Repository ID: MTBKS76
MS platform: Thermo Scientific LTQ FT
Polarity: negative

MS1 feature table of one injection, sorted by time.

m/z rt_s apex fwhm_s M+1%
708.704 328 3.8e4 7 -
1038.563 328 3.8e4 7 -
675.709 328 3.7e4 7 -
720.687 328 3.7e4 6 -
759.671 328 3.3e4 7 -
888.614 328 3.3e4 8 -
534.791 328 3.2e4 9 -
636.724 328 3.0e4 8 -
674.710 328 3.0e4 6 -
1138.501 328 3.0e4 6 -
667.722 328 2.7e4 7 -
804.651 328 2.7e4 6 -
760.671 328 2.7e4 6 -
666.723 328 2.7e4 8 -
972.573 328 2.6e4 7 -
552.763 328 2.3e4 8 -
624.742 328 2.3e4 6 -
214.919 328 2.2e4 12 -
794.662 328 1.9e4 6 -
752.684 328 1.9e4 7 -
743.698 328 1.8e4 6 -
516.820 328 1.8e4 7 -
196.947 328 1.6e4 16 -
366.868 328 1.4e4 7 -
788.678 328 1.4e4 8 -
258.927 328 1.3e4 8 -
632.729 329 3.4e5 8 13
548.767 329 3.1e5 8 7
884.615 329 1.6e5 8 22
212.921 329 1.3e5 12 -
382.842 329 8.0e4 8 -
758.671 329 2.8e4 6 -
754.665 329 1.5e4 8 -
806.617 331 1.5e5 6 -
890.580 331 1.1e5 6 -
808.616 331 1.0e5 6 -
892.578 331 8.3e4 6 -
976.540 331 7.7e4 6 -
974.541 331 6.7e4 6 -
1060.501 331 5.6e4 9 -
1058.501 331 4.7e4 6 -
668.726 331 4.0e4 4 -
591.178 331 3.8e4 12 -
958.565 331 3.3e4 6 -
1144.462 331 2.7e4 8 -
960.562 331 2.3e4 10 -
712.685 331 1.3e4 8 -
684.700 332 1.6e5 6 -
516.777 332 1.3e5 6 -
432.815 332 1.1e5 6 -
243.039 338 6.0e4 7 -
265.068 339 6.3e4 5 -
145.062 339 2.6e4 8 -
230.007 341 3.5e4 6 -
312.093 344 2.6e5 6 12
325.125 344 1.5e5 8 -
487.178 346 8.6e4 18 15
326.109 346 6.1e4 7 -
216.036 346 5.5e4 6 -
474.146 347 2.3e5 12 17
488.162 347 9.9e4 9 -
601.139 347 1.8e4 15 -
377.085 349 1.3e6 9 12
557.149 349 3.4e5 12 20
816.262 349 1.2e5 9 34
830.276 349 6.4e4 7 -
829.294 349 5.7e4 12 -
737.212 349 3.5e4 9 -
1158.378 349 2.1e4 6 -
637.160 349 1.8e4 16 -
215.033 350 1.3e6 13 6
719.201 350 1.2e6 9 26
781.202 350 7.3e5 10 27
439.086 350 5.0e5 16 13
1061.319 350 2.3e5 7 42
1123.319 350 2.2e5 9 38
341.109 350 2.1e5 15 13
729.230 350 1.9e5 13 32
683.225 350 6.7e4 10 26
951.306 350 3.2e4 6 -
879.178 350 1.3e4 12 -
962.262 350 1.2e4 6 -
395.096 351 1.0e6 15 11
609.188 351 1.2e5 10 26
800.237 351 3.7e4 7 -
799.213 351 2.5e4 13 -
793.134 351 2.5e4 9 -
579.162 351 2.2e4 13 -
1161.275 351 2.0e4 12 -
209.030 351 1.4e4 7 -
387.114 353 3.7e5 18 14
759.228 353 3.3e4 13 52
575.159 353 3.3e4 13 -
605.193 353 2.2e4 12 -
855.134 353 1.2e4 12 -
619.149 354 1.9e5 18 18
179.056 354 1.2e5 18 -
267.072 354 6.1e4 12 -
588.166 354 3.7e4 12 -
1030.289 354 3.5e4 6 -
